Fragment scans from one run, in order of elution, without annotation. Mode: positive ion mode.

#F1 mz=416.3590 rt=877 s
strong (>30%): 150.065 151.073
medium (5-30%): 107.049 121.060 122.075 123.078 135.076 138.063 145.097 152.078 177.086 178.094 191.104 192.106 205.125 416.358
weak (<5%): 95.085 137.058 148.906 149.863 155.108 163.074 170.084 193.105 219.012 250.834 307.106 371.213

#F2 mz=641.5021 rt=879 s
strong (>30%): 641.502
medium (5-30%): 137.125 168.057 252.995 263.240 279.054 321.238 322.232 323.252 343.244 349.240 363.244 363.317 365.258 366.255 419.215 422.069 430.395 476.097 489.294 518.739 537.319 597.535 602.858 627.707 634.162 636.923 639.077

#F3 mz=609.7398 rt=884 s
strong (>30%): 380.245 609.732
medium (5-30%): 120.100 157.101 174.147 175.130 176.138 203.096 273.169 313.206 321.188 342.223 351.221 367.281 380.742 409.253 409.772 429.288 438.093 438.821 447.285 467.335 467.816 473.176 496.325 496.808 583.881 605.406

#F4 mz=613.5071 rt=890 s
strong (>30%): 613.511
medium (5-30%): 163.144 186.982 189.083 207.081 213.192 227.105 232.120 235.131 319.227 321.263 331.168 343.220 365.264 365.390 375.151 421.221 435.704 460.882 475.050 477.105 548.413 587.898 602.939 610.091 610.719 611.063 611.319

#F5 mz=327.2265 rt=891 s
strong (>30%): 327.225
medium (5-30%): 98.013 106.069 113.006 116.968 128.964 164.095 176.857 186.216 188.022 200.149 210.887 215.886 216.885 217.879 229.096 229.888 230.883 233.896 236.889 240.869 243.887 245.026 245.885 262.880 279.919 325.216 325.277

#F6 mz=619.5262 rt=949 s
strong (>30%): 323.254 617.505 619.525
medium (5-30%): 191.096 247.204 271.000 281.019 284.803 291.236 321.232 321.293 323.154 324.270 364.328 387.096 408.037 452.160 458.817 463.264 478.385 481.246 483.280 487.146 537.490 553.104 575.051 615.718 617.439

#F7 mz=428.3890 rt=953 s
strong (>30%): 428.385
medium (5-30%): 131.016 143.007 158.109 167.042 187.026 197.773 199.148 211.965 233.149 245.168 246.190 255.206 276.281 286.130 296.152 321.340 344.232 346.115 361.137 369.277 381.338 384.372 385.382 411.300 424.871 426.310 426.345

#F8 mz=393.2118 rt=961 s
strong (>30%): 82.917 106.065 131.087 142.098 149.134 158.962 158.998 164.076 171.980 189.000 193.019 201.150 239.026 255.051 258.101 263.201 267.211 268.057 299.205 325.128 349.231 351.137 351.193 354.183 375.168 390.381 391.179 391.317

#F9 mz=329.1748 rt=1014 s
strong (>30%): 172.860 190.871 208.882 226.892 246.860
medium (5-30%): 128.872 156.866 162.876 170.866 178.872 180.885 188.873 189.873 197.888 200.868 201.863 202.871 209.885 218.867 220.879 224.899 236.876 245.864 254.888 264.869 265.878 266.871 282.883

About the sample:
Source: Homo sapiens
Mass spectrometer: maXis
Study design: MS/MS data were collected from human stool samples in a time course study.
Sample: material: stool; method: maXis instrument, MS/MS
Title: Human Stool Study from Human Stool
Tags: Human, Time Course, Stool
